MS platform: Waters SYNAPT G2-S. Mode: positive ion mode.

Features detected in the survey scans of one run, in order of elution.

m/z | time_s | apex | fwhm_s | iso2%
543.1299 | 745 | 1.3e4 | 17 | 13
325.1115 | 745 | 6.6e3 | 17 | -
145.0500 | 745 | 2.6e3 | 17 | -
163.0600 | 745 | 1.8e3 | 17 | -
613.1564 | 748 | 3.1e4 | 12 | 13
484.1145 | 748 | 4.2e3 | 12 | -
651.1116 | 748 | 3.4e3 | 15 | -
240.2317 | 748 | 3.3e3 | 274 | -
635.1370 | 748 | 2.7e3 | 15 | -
328.6944 | 753 | 2.0e3 | 28 | -
184.0732 | 773 | 9.4e4 | 16 | -
262.0498 | 773 | 9.6e3 | 16 | -
125.0001 | 773 | 4.7e3 | 16 | -
286.0859 | 773 | 4.0e3 | 12 | -
762.2240 | 785 | 1.6e3 | 45 | -
836.2405 | 798 | 1.8e3 | 61 | -
268.2628 | 821 | 1.5e3 | 242 | -
705.1825 | 821 | 1.3e3 | 15 | -
170.9774 | 830 | 2.8e3 | 189 | -
180.9982 | 841 | 2.1e3 | 229 | -
156.9620 | 846 | 6.4e3 | 221 | -
172.1082 | 846 | 1.3e3 | 28 | -
203.1500 | 858 | 2.1e4 | 28 | -
116.0710 | 858 | 1.9e3 | 32 | -
162.9877 | 858 | 1.8e3 | 197 | -
158.1289 | 858 | 1.7e3 | 28 | -
161.0241 | 858 | 1.3e3 | 166 | -
140.9672 | 869 | 1.8e3 | 231 | -
246.1806 | 874 | 4.0e4 | 33 | -
100.0760 | 874 | 1.5e3 | 36 | -
138.9515 | 878 | 2.3e3 | 146 | -
266.1588 | 878 | 1.8e3 | 28 | -
205.0344 | 882 | 3.9e3 | 234 | -
835.2236 | 882 | 1.7e3 | 36 | -
198.9722 | 882 | 1.6e3 | 184 | -
177.0033 | 886 | 2.1e3 | 226 | -
605.8070 | 886 | 1.6e3 | 20 | -
150.1126 | 894 | 2.0e3 | 327 | -
155.9781 | 894 | 1.3e3 | 156 | -
297.0212 | 898 | 4.0e3 | 198 | -
401.0712 | 898 | 1.9e3 | 149 | -
374.9980 | 898 | 1.8e3 | 184 | -
357.2486 | 902 | 2.6e3 | 41 | -
239.0009 | 902 | 2.3e3 | 133 | -
166.1075 | 902 | 1.6e3 | 267 | -
399.0344 | 902 | 1.2e3 | 121 | -
263.0371 | 906 | 6.6e3 | 198 | -
359.0245 | 906 | 2.0e3 | 149 | -
189.1341 | 906 | 1.2e3 | 33 | -
417.0438 | 911 | 2.2e3 | 113 | -
281.0483 | 914 | 1.5e4 | 246 | -
209.1679 | 914 | 1.8e3 | 28 | -
799.2486 | 914 | 1.3e3 | 28 | -
832.2370 | 918 | 5.7e4 | 28 | 70
341.0169 | 931 | 4.9e3 | 145 | -
429.0873 | 931 | 2.1e3 | 219 | 32
837.2419 | 931 | 1.9e3 | 37 | -
103.9559 | 931 | 1.4e3 | 311 | -
192.8881 | 931 | 1.3e3 | 82 | -
813.6353 | 939 | 1.3e3 | 12 | -
801.6304 | 939 | 1.3e3 | 33 | -
789.6307 | 943 | 2.3e3 | 20 | -
820.7338 | 943 | 2.2e3 | 32 | -
768.7046 | 943 | 2.2e3 | 28 | -
268.9774 | 943 | 2.1e3 | 105 | -
844.6766 | 943 | 1.7e3 | 12 | -
343.9915 | 943 | 1.6e3 | 239 | -
827.6465 | 943 | 1.5e3 | 20 | -
780.7004 | 943 | 1.3e3 | 32 | -
846.7507 | 943 | 1.2e3 | 33 | -
326.9650 | 946 | 3.7e3 | 90 | -
803.6482 | 946 | 3.2e3 | 20 | 17
815.6470 | 946 | 3.1e3 | 25 | -
808.7334 | 946 | 2.9e3 | 28 | -
841.6655 | 946 | 2.6e3 | 28 | -
829.6543 | 946 | 2.1e3 | 33 | -
821.7316 | 946 | 2.0e3 | 28 | -
834.7483 | 946 | 2.0e3 | 28 | -
835.7485 | 946 | 1.7e3 | 28 | -
342.0164 | 946 | 1.6e3 | 100 | -
355.0689 | 951 | 1.0e4 | 214 | -
415.0352 | 951 | 5.5e3 | 224 | -
822.7501 | 951 | 4.8e3 | 28 | -
843.6789 | 951 | 4.7e3 | 24 | -
848.7639 | 951 | 4.7e3 | 25 | -
356.0695 | 951 | 4.3e3 | 211 | -
817.6639 | 951 | 4.1e3 | 28 | 25
829.6646 | 951 | 3.0e3 | 32 | -
782.7186 | 951 | 3.0e3 | 20 | 10
266.9987 | 951 | 2.7e3 | 130 | -
207.0322 | 951 | 2.5e3 | 211 | -
283.0474 | 951 | 2.1e3 | 85 | -
835.7548 | 951 | 1.8e3 | 32 | -
794.7215 | 951 | 1.7e3 | 28 | -
324.9856 | 951 | 1.4e3 | 93 | -
801.6945 | 951 | 1.3e3 | 24 | -
400.9842 | 951 | 1.2e3 | 93 | -
796.7338 | 954 | 5.4e3 | 28 | 12
831.6786 | 954 | 4.1e3 | 28 | 22
836.7662 | 954 | 3.0e3 | 28 | 103
221.0838 | 954 | 1.6e3 | 224 | -
815.7063 | 954 | 1.4e3 | 25 | -
829.6750 | 954 | 1.4e3 | 40 | -
537.4856 | 954 | 1.3e3 | 32 | -
810.7500 | 959 | 4.9e3 | 28 | 15
845.6946 | 959 | 4.6e3 | 28 | 23
811.7517 | 959 | 2.1e3 | 28 | -
551.5005 | 959 | 1.7e3 | 40 | -
824.7658 | 963 | 6.2e3 | 33 | 18
297.0454 | 963 | 1.9e3 | 170 | -
221.0848 | 963 | 1.7e3 | 68 | -
838.7814 | 967 | 3.4e3 | 25 | 22
209.1654 | 991 | 2.8e3 | 37 | -
357.0118 | 991 | 2.2e3 | 170 | 24
149.0235 | 991 | 1.5e3 | 275 | -
550.6263 | 996 | 6.0e3 | 89 | 9
503.1052 | 996 | 1.7e3 | 239 | -
760.2172 | 999 | 3.1e4 | 289 | -
613.1803 | 1003 | 4.4e3 | 267 | -
371.0637 | 1003 | 1.8e3 | 247 | -
762.2155 | 1011 | 6.6e3 | 272 | -
357.0669 | 1011 | 2.4e3 | 190 | -
611.1823 | 1016 | 1.4e4 | 264 | -
536.1632 | 1016 | 5.6e3 | 259 | -
612.1803 | 1019 | 1.1e4 | 260 | -
758.2182 | 1024 | 5.2e4 | 280 | -
686.1988 | 1024 | 2.7e4 | 255 | -
763.2142 | 1028 | 2.8e3 | 211 | -
308.1849 | 1028 | 2.4e3 | 227 | -
342.0174 | 1028 | 1.6e3 | 85 | -
610.1815 | 1036 | 2.4e4 | 255 | -
688.1968 | 1036 | 5.7e3 | 227 | 14
538.1619 | 1040 | 2.1e3 | 215 | -
614.1787 | 1048 | 2.0e3 | 175 | -
684.2000 | 1053 | 5.3e4 | 255 | -
124.0872 | 1073 | 1.3e3 | 210 | -
327.2003 | 1076 | 1.4e3 | 259 | -
689.1986 | 1085 | 1.8e3 | 40 | -
209.1648 | 1105 | 1.5e3 | 28 | -
348.3248 | 1153 | 1.3e3 | 195 | -
459.4735 | 1178 | 1.3e3 | 162 | -
261.1304 | 1190 | 1.3e3 | 145 | -
779.1462 | 1194 | 1.6e3 | 85 | -
803.2514 | 1201 | 1.4e3 | 28 | -
725.2257 | 1214 | 2.9e3 | 158 | -
726.2265 | 1238 | 2.0e3 | 120 | -
153.0903 | 1238 | 1.5e3 | 72 | -
727.2247 | 1243 | 1.6e3 | 118 | 26
782.1526 | 1388 | 1.2e3 | 28 | -
780.1477 | 1436 | 2.9e3 | 195 | -
837.2390 | 1456 | 1.2e3 | 52 | -
